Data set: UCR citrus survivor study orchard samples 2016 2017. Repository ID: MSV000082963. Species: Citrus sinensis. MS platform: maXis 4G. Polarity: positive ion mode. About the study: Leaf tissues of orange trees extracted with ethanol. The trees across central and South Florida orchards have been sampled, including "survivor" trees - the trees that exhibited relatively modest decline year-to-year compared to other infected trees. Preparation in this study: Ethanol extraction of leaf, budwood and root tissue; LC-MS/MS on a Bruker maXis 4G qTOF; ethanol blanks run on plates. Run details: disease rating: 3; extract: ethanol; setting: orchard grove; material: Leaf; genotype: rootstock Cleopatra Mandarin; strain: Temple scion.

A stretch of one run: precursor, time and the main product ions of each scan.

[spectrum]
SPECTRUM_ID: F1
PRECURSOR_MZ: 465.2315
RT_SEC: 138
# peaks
311.1487; 100
167.1050; 52
121.1002; 34
149.0948; 32
329.1628; 22
93.0688; 22
265.1073; 22
463.1708; 20
312.1550; 19
301.1394; 18
181.0515; 17
266.1115; 15
293.1323; 14
163.0736; 13
168.1082; 13
189.0551; 12
305.1040; 11
447.2234; 11
112.0739; 10
284.1469; 10
151.0368; 10
162.0561; 10
178.0962; 9
121.0735; 8
237.0243; 8
109.0295; 8
252.1617; 8
263.1045; 8
239.1430; 7
119.0852; 7
147.0492; 7
435.1856; 7
107.0810; 7
150.0956; 7
429.2070; 7
179.1382; 6

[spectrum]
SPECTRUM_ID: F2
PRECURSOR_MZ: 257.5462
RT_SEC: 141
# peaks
107.0826; 100
177.0045; 97
229.0385; 79
219.0179; 66
191.0223; 64
244.9960; 61
205.0424; 60
252.9474; 57
171.0224; 56
194.0213; 54
227.0688; 54
116.9823; 50
144.9492; 47
159.0004; 47
194.9962; 47
147.0774; 46
207.1382; 46
218.0364; 46
237.0653; 46
252.9769; 46
127.0419; 44
167.0232; 44
199.0740; 44
245.0922; 44
98.9726; 41
217.0330; 41
226.0924; 41
255.0377; 41
95.0420; 39
215.0280; 39
238.1040; 39
85.0218; 36
156.9763; 36
197.0394; 36
201.0497; 36
115.0514; 34

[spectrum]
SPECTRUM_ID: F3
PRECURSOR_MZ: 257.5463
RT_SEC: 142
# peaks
191.0267; 100
189.0548; 72
201.0442; 63
205.0488; 53
230.0525; 51
155.0497; 48
243.0955; 46
254.0376; 44
186.0474; 42
191.1430; 41
242.1024; 41
112.9912; 40
226.0494; 40
228.9750; 40
233.0562; 40
233.0003; 38
243.0172; 38
243.0595; 37
99.0375; 36
241.0838; 36
234.9861; 35
149.0977; 33
176.0762; 33
187.0384; 33
235.0880; 33
147.1171; 32
164.0150; 32
220.9925; 32
127.0403; 31
133.0985; 31
145.0297; 31
217.0859; 31
172.0743; 30
200.1422; 28
240.9753; 28
219.0178; 27

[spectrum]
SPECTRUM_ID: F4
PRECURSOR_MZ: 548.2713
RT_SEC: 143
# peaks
247.1308; 100
409.1845; 56
391.1741; 34
265.1434; 31
467.1912; 31
161.0956; 25
177.0519; 21
248.1357; 19
410.1927; 18
225.1449; 17
513.2276; 17
203.1061; 15
201.1266; 12
159.1164; 12
287.0499; 10
217.1209; 10
207.1309; 9
211.1071; 9
145.1001; 8
266.1432; 8
175.1143; 8
175.0341; 7
173.1363; 7
205.1176; 7
333.0845; 7
407.1642; 7
120.0861; 6
285.1150; 6
177.0847; 6
207.0633; 6
545.2041; 6
119.0822; 6
187.1066; 6
189.0852; 6
485.1721; 5
151.0728; 5

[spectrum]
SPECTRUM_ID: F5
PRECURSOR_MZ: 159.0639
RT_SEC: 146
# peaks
159.0614; 100
99.0423; 17
125.0001; 13
157.0548; 9
114.9557; 8
117.0546; 7
106.9961; 6
115.9784; 6
78.9952; 5
118.0544; 5
107.0935; 5

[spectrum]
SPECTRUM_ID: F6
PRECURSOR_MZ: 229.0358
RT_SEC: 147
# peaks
127.0361; 100
97.0262; 70
227.0214; 53
191.0273; 43
147.0449; 42
157.0535; 35
175.0351; 35
191.0076; 33
123.0794; 28
209.0095; 28
87.0049; 27
197.0246; 27
159.9985; 27
98.9750; 26
177.0284; 25
189.0507; 25
209.0448; 24
135.1161; 23
185.0582; 23
106.0717; 23
227.1233; 23
133.0752; 22
175.0697; 22
185.0944; 22
194.9759; 20
201.0508; 20
214.9764; 20
159.0357; 19
165.0810; 19
186.9584; 19
201.0919; 19
211.0630; 19
145.0642; 17
153.0083; 16
187.0438; 16
194.9987; 16

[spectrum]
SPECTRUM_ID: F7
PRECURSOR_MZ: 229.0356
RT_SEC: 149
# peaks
175.0374; 100
127.0383; 96
229.0384; 40
204.9707; 35
187.0392; 34
213.0502; 26
214.0664; 25
198.0998; 24
145.0674; 22
171.0278; 22
220.0621; 22
121.0299; 22
212.9851; 22
153.0531; 21
138.0132; 20
84.0860; 20
201.0563; 20
189.1691; 19
133.1034; 18
185.0859; 18
175.1473; 17
187.0734; 17
117.9386; 16
147.0358; 16
172.0466; 15
183.0786; 15
211.0667; 15
159.0429; 14
174.9679; 14
200.1185; 14
215.0146; 14
109.0107; 14
158.0739; 14
177.0074; 14
186.0365; 14
205.1014; 14

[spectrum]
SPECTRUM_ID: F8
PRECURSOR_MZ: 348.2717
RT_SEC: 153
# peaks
348.2738; 100
328.0796; 30
273.0735; 15
294.2357; 15
158.9960; 13
219.0215; 11
329.1073; 10
198.7716; 9
287.1100; 9
313.1238; 8
268.0881; 7
273.0261; 7
321.0692; 7
346.2545; 7
145.1028; 6
210.1105; 6
276.2188; 6
329.1440; 6
121.0678; 6
123.1191; 6
130.0693; 6
237.1217; 6
283.0916; 6
133.0936; 6
311.0855; 6
96.0800; 6
97.0279; 5
221.1923; 5
295.0918; 5
330.2722; 5
203.1810; 5
219.1367; 5
271.1231; 5
319.0105; 5
124.1112; 5
147.1143; 5

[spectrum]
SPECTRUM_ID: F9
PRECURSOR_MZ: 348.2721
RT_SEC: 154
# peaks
348.2743; 100
346.2517; 26
330.2716; 20
328.0701; 15
329.1223; 13
135.1188; 13
276.2356; 13
290.0842; 12
312.2551; 12
346.1145; 11
219.0199; 11
129.0688; 10
239.0210; 10
217.1138; 10
227.0545; 10
344.9982; 10
323.0985; 10
127.0374; 9
173.1014; 9
268.1419; 9
275.8955; 9
207.0553; 9
238.9950; 9
330.1518; 9
274.0807; 9
282.0658; 9
146.0715; 8
178.9622; 8
302.1488; 8
186.9712; 8
313.0577; 8
125.0962; 8
145.0496; 8
302.1039; 8
311.0056; 8
339.1127; 8

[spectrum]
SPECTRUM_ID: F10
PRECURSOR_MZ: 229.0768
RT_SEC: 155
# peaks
213.0531; 100
191.0207; 90
211.0726; 84
107.0855; 64
175.0350; 53
93.0664; 50
177.0089; 44
214.0670; 44
164.0681; 39
110.9683; 37
186.9583; 35
163.0453; 32
219.0618; 31
98.9742; 31
202.9871; 31
209.7951; 30
185.0625; 29
131.0464; 28
107.0471; 27
219.0101; 27
88.0501; 26
105.0458; 26
147.0806; 26
151.1082; 26
155.0602; 26
199.0334; 26
143.0483; 25
183.0778; 25
207.0396; 25
187.0726; 24
158.9948; 23
186.0578; 23
201.0879; 23
135.1157; 22
149.0514; 22
150.0501; 22

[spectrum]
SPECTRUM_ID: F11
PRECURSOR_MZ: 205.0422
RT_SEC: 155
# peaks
205.0443; 100
105.0700; 53
158.9942; 25
94.0635; 24
111.0416; 19
161.0246; 19
149.0599; 15
146.0340; 14
134.0290; 13
173.0046; 13
177.0074; 13
179.0381; 13
151.1076; 12
121.0968; 10
105.0417; 10
141.9870; 10
159.1156; 10
136.9878; 9
197.0527; 9
106.0727; 8
145.0510; 7

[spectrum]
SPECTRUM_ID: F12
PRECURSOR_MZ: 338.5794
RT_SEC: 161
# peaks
271.0573; 100
272.0619; 19
98.9757; 14
175.0340; 13
327.0703; 12
318.0578; 12
147.1161; 11
289.0527; 11
195.0204; 10
288.0916; 10
258.1386; 9
81.0548; 9
215.1114; 9
303.8627; 8
309.0559; 8
119.0857; 8
153.0179; 8
203.0252; 8
211.0531; 8
214.0978; 8
293.0816; 8
209.1293; 8
234.9890; 8
243.0678; 8
250.9612; 8
140.0704; 7
231.1085; 7
243.0224; 7
279.0570; 7
288.0359; 7
305.0897; 7
119.0409; 7
302.0447; 7
309.0072; 7
177.0081; 7
297.1220; 7

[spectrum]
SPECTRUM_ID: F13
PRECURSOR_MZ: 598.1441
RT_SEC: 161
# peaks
271.0577; 100
272.0589; 24
579.1710; 23
345.0267; 19
598.1412; 19
363.0387; 12
433.1078; 11
309.0078; 6
287.0527; 6
331.0987; 6
596.2330; 6
228.1225; 5
579.2524; 5
364.0388; 5
219.0167; 5
346.0310; 5
595.2626; 5
135.1130; 4
147.0380; 4
434.1157; 4
121.1005; 4
451.1002; 4
595.1525; 4
173.0965; 4
596.3018; 4
363.1154; 3
85.0229; 3
205.1225; 3
417.0461; 3
207.0682; 3
449.1078; 3
176.0790; 3
263.1617; 3
319.1545; 3
175.0438; 3
369.1383; 3

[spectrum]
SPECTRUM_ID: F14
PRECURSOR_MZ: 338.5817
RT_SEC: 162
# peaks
271.0604; 100
209.0556; 47
332.1561; 47
281.1113; 44
292.0655; 43
265.1141; 42
207.0965; 36
218.9686; 36
233.0178; 36
143.0743; 35
283.0954; 35
95.0460; 33
318.0608; 33
200.0876; 32
81.0723; 31
319.2815; 31
336.9898; 31
123.0802; 28
184.1145; 28
272.0666; 28
294.0946; 28
320.0335; 28
139.1095; 27
147.0394; 27
194.9987; 27
83.0493; 26
181.9256; 26
233.0651; 26
235.0152; 26
251.0061; 26
287.0447; 26
109.0646; 25
161.1295; 25
192.0601; 25
296.8984; 25
257.2264; 24

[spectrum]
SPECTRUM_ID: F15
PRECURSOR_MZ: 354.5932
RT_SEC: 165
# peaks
343.0802; 100
334.0810; 96
303.0933; 88
153.0164; 86
325.0755; 76
177.0554; 43
154.0183; 26
301.0699; 26
110.9755; 25
99.0422; 23
272.9958; 23
237.0238; 19
145.0275; 17
215.1314; 17
333.0777; 17
304.0576; 16
334.3032; 16
149.0624; 16
306.0807; 16
338.0240; 16
129.0465; 15
255.1646; 15
261.0546; 15
291.0348; 15
178.0597; 15
254.0098; 15
279.9858; 15
324.1087; 15
152.9881; 14
215.0327; 14
217.9911; 14
178.0253; 14
257.0463; 14
259.0281; 14
269.0282; 14
273.0263; 14

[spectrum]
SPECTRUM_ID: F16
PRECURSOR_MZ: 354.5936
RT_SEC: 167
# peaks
343.0869; 100
334.0844; 86
303.0828; 82
325.0741; 64
153.0171; 37
154.0198; 22
177.0534; 20
179.0567; 17
237.0280; 17
161.0088; 16
251.0204; 15
203.0214; 14
257.0501; 14
189.0088; 11
199.0289; 11
285.0690; 11
191.0735; 10
207.0646; 10
272.0332; 10
287.0436; 10
305.1195; 10
333.1155; 10
260.0279; 9
139.0775; 9
333.9953; 9
155.0231; 9
307.0539; 9
179.0201; 8
187.0449; 8
259.0453; 8
285.0942; 8
321.0527; 8
334.0365; 8
345.1559; 8
207.0032; 8
302.9830; 8

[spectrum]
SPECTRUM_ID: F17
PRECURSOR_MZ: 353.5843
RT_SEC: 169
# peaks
301.0718; 100
258.0458; 35
302.0727; 29
343.0909; 22
112.9908; 20
303.0816; 16
200.9935; 13
286.0438; 13
177.0516; 12
241.0239; 12
299.2462; 12
106.9140; 12
344.1712; 12
300.9947; 11
167.0646; 11
273.0233; 11
324.0628; 11
200.9538; 11
141.0664; 10
311.0621; 10
351.3102; 10
283.9272; 9
333.0774; 9
126.9679; 9
192.0438; 9
203.1134; 9
264.1442; 9
345.0795; 9
81.0322; 8
115.0380; 8
167.1074; 8
201.9805; 8
259.0587; 8
309.1707; 8
325.1102; 8
344.1298; 8

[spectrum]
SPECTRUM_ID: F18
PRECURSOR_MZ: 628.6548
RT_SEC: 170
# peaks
301.0692; 100
375.0365; 34
628.6570; 27
359.2751; 26
303.0855; 25
393.0443; 22
609.1794; 21
302.0721; 20
463.1204; 20
341.2665; 18
286.0460; 15
611.1911; 12
357.0269; 11
207.0660; 10
464.1201; 7
123.1156; 7
177.0590; 7
394.0496; 7
304.0925; 6
301.0258; 6
376.0418; 5
610.1835; 5
449.1374; 5
342.2690; 5
85.0282; 5
287.0449; 5
147.0666; 5
465.1223; 5
417.0467; 4
149.0975; 4
625.2780; 4
341.2281; 4
360.2860; 4
474.0966; 4
342.0065; 4
377.0445; 4

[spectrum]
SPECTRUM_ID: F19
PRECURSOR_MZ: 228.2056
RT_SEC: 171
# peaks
183.1466; 100
213.0511; 30
167.0716; 23
109.1003; 20
133.0289; 19
208.9884; 18
209.1624; 17
214.0453; 17
176.0389; 16
201.0852; 15
131.9732; 14
202.9801; 14
214.0676; 14
131.0818; 12
181.9411; 11
171.0967; 10
85.0630; 8

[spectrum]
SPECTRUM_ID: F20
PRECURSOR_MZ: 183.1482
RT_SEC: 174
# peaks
183.1463; 100
156.1380; 68
172.0043; 12
157.1377; 11
141.9594; 8
168.0425; 8
152.9510; 7
163.9631; 7
158.1429; 7
113.9627; 6
150.9507; 6
159.9639; 6
176.9816; 6

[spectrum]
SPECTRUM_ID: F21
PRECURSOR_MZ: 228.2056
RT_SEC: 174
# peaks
175.0379; 100
116.9813; 63
221.0771; 55
169.0451; 49
215.0724; 45
204.9644; 44
213.0565; 44
219.0952; 41
119.0731; 36
137.0499; 35
183.1457; 33
201.0591; 33
209.0740; 33
81.0704; 32
185.9268; 32
211.0758; 32
107.0777; 31
131.0465; 31
85.0277; 28
158.9998; 28
163.0398; 28
187.0414; 27
187.0817; 27
214.0572; 27
156.1336; 26
158.0757; 26
186.9530; 24
224.7780; 23
173.0885; 22
212.9203; 21
188.2093; 17
182.8810; 15
211.0410; 14

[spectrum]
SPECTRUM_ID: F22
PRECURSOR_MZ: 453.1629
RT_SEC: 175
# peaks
436.1304; 100
191.0773; 39
349.1447; 32
265.1136; 27
383.1046; 24
271.1284; 22
274.1414; 21
297.0980; 21
453.1686; 19
138.0942; 17
165.0544; 17
245.1321; 16
322.1396; 16
192.0944; 15
393.0783; 15
189.1279; 14
275.1376; 14
437.1328; 14
291.1345; 13
347.6514; 13
97.0646; 13
186.1195; 13
273.1634; 13
184.1709; 13
299.8560; 13
331.1295; 13
375.1205; 13
269.1432; 12
284.0818; 12
287.1227; 12
292.1513; 12
327.0785; 12
177.0539; 11
202.0824; 11
272.1121; 11
288.0817; 11

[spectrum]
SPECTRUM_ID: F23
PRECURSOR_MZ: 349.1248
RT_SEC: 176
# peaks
349.1255; 100
245.1080; 19
126.9989; 15
347.0676; 9
347.1291; 8
339.1079; 7
332.0467; 5
165.0785; 5
126.9724; 5
177.1262; 5
327.0647; 4
346.0979; 4
289.1287; 4
340.0528; 4
185.0963; 4
207.0171; 4
214.0257; 4
255.0407; 4
216.0820; 4
265.0658; 4
320.9091; 4
347.2557; 4
207.0627; 4
257.1310; 4
313.1549; 4
199.1047; 3
273.0315; 3
249.1119; 3
145.0234; 3
192.0288; 3
212.9389; 3
265.0005; 3
275.9399; 3
304.0784; 3
229.0815; 3
285.0705; 3

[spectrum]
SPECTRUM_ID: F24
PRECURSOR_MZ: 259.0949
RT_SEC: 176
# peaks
259.0934; 100
229.0516; 20
244.0706; 12
189.0544; 11
205.0492; 10
217.0471; 9
169.0638; 8
201.0535; 8
247.0842; 8
189.0905; 8
243.1029; 7
227.0660; 7
199.0321; 7
229.0258; 6
182.0663; 6
202.0330; 6
231.0486; 6
175.1245; 6
195.0887; 5
201.0152; 5
219.0137; 5
207.0474; 5
252.9525; 5
165.0609; 5
213.0459; 5
173.0242; 4
107.0847; 4
167.0842; 4
213.0804; 4
240.1579; 4
217.9405; 4
255.0042; 4
159.0443; 4
203.0552; 4
243.0598; 4
135.0509; 4

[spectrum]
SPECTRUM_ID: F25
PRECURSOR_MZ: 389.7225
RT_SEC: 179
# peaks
389.7241; 100
207.0633; 18
375.7281; 16
197.0151; 11
212.1366; 10
190.0794; 10
354.2050; 10
237.1371; 9
136.0564; 9
214.0344; 8
317.0438; 8
376.1098; 8
357.0276; 7
160.1208; 7
355.0036; 7
267.0038; 6
311.6919; 6
316.1222; 6
179.0376; 6
211.0773; 6
219.0057; 6
388.1362; 6
195.0690; 6
237.0121; 6
266.1061; 6
305.1353; 6
112.1062; 6
195.1118; 6
204.0201; 6
197.0971; 5
265.0762; 5
370.1382; 5
287.0496; 5
329.1295; 5
350.0983; 5

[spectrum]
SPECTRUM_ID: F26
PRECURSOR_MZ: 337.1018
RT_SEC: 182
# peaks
337.1010; 100
335.1167; 20
121.0980; 19
271.1169; 16
294.9095; 15
175.1462; 14
246.1144; 13
312.9301; 12
317.0858; 12
318.1411; 12
335.0477; 11
107.0835; 11
125.0783; 11
151.0664; 11
182.0591; 11
227.0315; 11
167.0880; 11
177.0525; 11
202.1670; 10
243.0578; 10
299.1256; 10
318.1066; 10
218.1108; 9
288.0748; 9
176.0679; 9
158.0136; 9
158.9926; 9
213.0754; 8
295.0619; 8
296.1137; 8
120.1176; 8
166.0451; 8
201.0498; 8
207.0628; 8
309.0475; 8
104.9983; 7

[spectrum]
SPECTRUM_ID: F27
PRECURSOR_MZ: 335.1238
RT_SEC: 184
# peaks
335.1211; 100
317.1094; 62
199.0378; 52
273.1193; 40
240.1310; 33
299.0999; 32
313.1016; 32
317.1365; 31
202.1193; 31
245.1151; 31
313.1343; 31
121.0602; 30
149.0539; 30
207.0966; 30
299.1520; 30
329.0721; 30
299.1337; 29
328.6661; 29
176.0296; 28
262.1210; 28
272.0845; 28
283.0895; 27
139.0735; 26
149.1295; 26
240.0153; 26
308.9699; 26
259.0880; 25
218.1165; 24
283.1226; 24
321.1266; 24
324.1506; 24
311.1093; 23
313.0671; 23
321.0582; 23
226.1434; 22
258.0843; 22

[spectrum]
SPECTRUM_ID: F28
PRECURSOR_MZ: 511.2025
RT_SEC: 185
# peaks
494.1782; 100
177.0546; 80
511.2058; 25
191.0777; 17
216.0792; 16
195.1358; 15
495.1718; 15
145.0303; 14
508.1811; 14
149.0949; 14
509.1700; 13
363.6598; 13
145.0493; 11
307.1236; 11
337.0505; 11
509.2344; 10
144.9706; 10
351.2156; 9
172.0564; 9
245.0891; 9
305.1405; 9
287.0819; 9
461.3335; 9
137.0580; 9
267.0576; 9
295.0781; 8
393.0986; 8
400.0825; 8
193.1176; 8
294.1316; 8
451.1557; 8
127.0372; 8
392.6612; 8
426.1655; 8
490.9601; 8
83.0465; 7

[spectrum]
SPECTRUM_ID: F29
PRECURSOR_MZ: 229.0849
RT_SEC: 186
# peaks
229.0828; 100
175.0363; 21
213.0566; 10
147.0396; 7
183.0802; 6
159.0506; 6
162.9799; 6
176.9936; 6
121.1029; 5
109.1003; 5
197.0489; 5
186.9785; 4
114.9719; 4
98.9711; 4
108.9554; 4
200.0411; 4
215.1325; 4
201.0660; 4
227.0449; 3
150.0095; 3
170.2076; 3
186.9376; 3
119.0875; 3
131.0485; 3
185.0653; 3
199.0292; 3
214.0627; 3
192.0242; 3

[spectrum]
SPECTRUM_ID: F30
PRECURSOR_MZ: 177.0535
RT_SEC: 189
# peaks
177.0523; 100
145.0254; 20
117.0307; 12
157.9648; 11
146.0305; 11
97.9867; 9
150.0117; 9
122.0997; 8
118.0385; 8
146.0017; 7
158.2052; 5
84.9605; 4

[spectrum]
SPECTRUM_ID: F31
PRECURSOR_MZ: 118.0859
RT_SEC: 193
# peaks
118.0867; 100
115.5069; 16

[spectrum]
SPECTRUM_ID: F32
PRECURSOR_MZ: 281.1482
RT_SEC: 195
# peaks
281.1464; 100
186.1290; 14
195.1324; 11
272.1495; 11
257.1447; 11
203.1281; 10
220.1383; 10
179.0498; 9
201.1245; 9
245.1421; 9
278.9875; 8
161.0089; 7
177.0060; 7
236.7695; 7
145.0972; 6
189.0225; 6
191.1165; 6
107.0854; 6
236.1380; 6
98.9773; 6
202.1019; 5
212.1277; 5
95.0850; 5
234.9917; 5
200.0746; 5
215.9216; 5
268.0838; 5
141.0687; 4
194.0829; 4
221.1306; 4
229.0752; 4
278.9092; 4
177.0916; 4
213.0909; 4
251.0762; 4

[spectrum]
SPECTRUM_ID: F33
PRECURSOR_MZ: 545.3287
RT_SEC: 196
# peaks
545.3264; 100
301.0698; 77
286.0446; 18
543.3138; 15
302.0717; 10
498.4940; 8
507.4855; 8
147.0421; 8
207.0664; 8
345.3008; 7
309.2724; 7
328.2869; 7
137.1308; 6
542.3018; 6
109.0301; 6
365.2611; 6
177.0542; 6
258.0552; 6
542.2404; 5
543.1667; 5
367.2919; 5
508.0013; 5
140.0697; 4
189.1649; 4
386.1243; 4
171.8340; 4
363.3113; 4
543.2385; 4
241.1021; 4
327.2849; 4
385.2928; 4
528.2099; 4
215.1035; 4
321.1362; 4
221.0346; 4
364.3132; 4

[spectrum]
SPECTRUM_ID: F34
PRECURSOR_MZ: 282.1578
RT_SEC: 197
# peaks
282.1559; 100
258.1450; 20
204.1361; 17
192.1235; 14
243.1451; 13
273.1518; 12
262.1257; 11
133.1064; 11
250.1416; 10
262.1047; 10
272.1461; 10
186.1183; 10
239.1004; 10
254.9445; 10
270.0932; 10
155.0192; 10
190.0500; 10
192.2012; 10
260.1001; 9
91.0470; 9
146.0310; 9
210.1306; 9
202.1305; 9
249.0776; 8
165.0503; 8
195.1305; 8
235.0713; 8
252.9093; 8
81.0717; 8
179.0159; 7
199.0650; 7
217.0352; 7
265.2485; 7
128.9832; 6
239.1495; 6
177.1605; 6

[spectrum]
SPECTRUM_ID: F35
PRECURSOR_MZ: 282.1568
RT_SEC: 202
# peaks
282.1564; 100
280.1411; 42
121.0260; 36
190.2024; 29
259.1230; 28
172.0606; 26
195.0794; 26
158.0789; 25
158.9988; 25
191.1180; 24
82.0725; 23
153.0880; 23
176.1139; 23
185.1202; 22
273.1497; 22
225.1298; 21
255.1417; 21
201.0753; 19
266.1277; 19
271.1569; 19
272.1449; 19
210.0402; 18
272.0703; 18
175.0260; 18
237.0802; 18
98.9585; 17
251.0804; 17
163.1503; 16
270.0729; 16
107.0669; 15
179.0682; 15
218.2037; 15
234.1346; 15
167.0207; 14
219.0094; 14

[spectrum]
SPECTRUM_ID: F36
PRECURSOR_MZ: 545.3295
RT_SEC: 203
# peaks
545.3276; 100
543.3154; 34
365.2613; 10
507.4908; 9
215.1037; 7
543.2540; 6
143.0683; 6
125.0598; 5
233.1167; 5
175.0367; 4
301.0684; 4
109.0254; 4
366.2741; 4
411.2001; 4
491.4932; 4
363.2498; 4
293.0993; 4
367.3708; 4
344.2432; 3
542.2527; 3
173.0938; 3
199.1524; 3
254.1353; 3
519.5034; 3
147.0458; 3
294.9172; 3
177.0592; 3
207.0644; 3
363.1418; 3
499.2388; 3
193.0462; 3
463.1839; 3
518.9866; 3
175.1514; 3
205.1233; 3
163.1463; 3

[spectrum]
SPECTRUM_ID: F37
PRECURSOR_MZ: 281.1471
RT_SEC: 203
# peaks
281.1482; 100
272.1383; 16
263.0948; 15
128.9838; 12
95.0824; 10
201.0084; 10
173.0529; 9
98.9742; 9
147.1080; 9
145.0476; 8
171.1146; 8
173.0143; 8
266.1445; 8
137.0555; 8
168.0831; 8
182.1115; 8
200.1264; 8
209.1199; 8
256.1256; 8
140.9901; 8
112.9899; 7
171.9286; 7
169.0484; 7
124.9883; 6
201.0515; 6
160.0675; 6
173.0923; 6
201.1273; 6
188.0771; 5
221.2298; 5
246.1567; 5
185.0454; 5
259.0860; 3

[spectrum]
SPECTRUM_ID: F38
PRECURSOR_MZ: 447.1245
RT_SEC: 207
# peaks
447.1236; 100
395.0639; 24
377.0518; 16
303.0869; 14
83.0457; 11
346.0873; 11
375.0988; 11
153.0176; 10
334.0760; 10
101.0585; 9
145.0192; 9
271.0612; 8
374.0981; 8
398.1119; 8
251.0202; 8
445.1180; 8
297.1011; 7
325.0720; 7
370.1310; 7
221.0257; 7
325.7520; 7
376.0919; 7
289.1357; 7
435.6962; 7
233.0101; 7
293.0184; 7
405.0572; 6
429.0081; 6
429.1096; 6
300.0225; 6
315.1469; 6
175.1074; 6
217.0313; 6
234.9876; 6
255.0292; 6
398.1476; 6

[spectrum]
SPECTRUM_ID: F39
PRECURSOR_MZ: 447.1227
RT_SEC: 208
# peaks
447.1257; 100
419.0665; 15
377.0553; 11
157.0187; 11
315.1490; 10
395.0610; 10
374.0803; 7
145.0473; 7
83.0490; 7
330.1174; 7
234.0202; 6
429.1706; 6
299.2983; 6
175.1047; 6
334.6537; 6
131.8527; 6
304.1217; 6
402.8669; 6
437.6706; 6
287.1381; 5
445.2180; 5
151.1118; 5
313.0971; 5
353.1044; 5
387.1328; 5
201.0493; 5
441.0894; 5
97.0609; 5
161.1387; 5
441.2144; 5
231.0721; 5
261.1117; 5
271.0476; 5
271.1916; 5
271.1495; 4
286.1726; 4

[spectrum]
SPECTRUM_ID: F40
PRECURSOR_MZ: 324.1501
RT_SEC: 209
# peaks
315.1472; 100
324.1475; 43
316.1588; 40
173.0128; 40
300.1375; 38
185.1211; 33
191.0168; 22
220.9948; 22
306.1461; 20
279.1513; 18
205.1720; 18
99.0413; 17
159.0806; 17
163.1445; 17
251.0788; 17
293.1666; 17
97.0209; 16
237.0907; 16
294.1528; 16
309.1415; 16
315.1064; 16
123.1159; 15
140.9845; 15
245.0104; 15
158.9939; 15
291.1316; 15
265.1534; 14
271.0110; 14
172.9875; 14
271.0900; 13
251.8807; 12
219.0198; 12
227.0204; 11
239.0747; 11
295.0824; 11
184.9720; 11
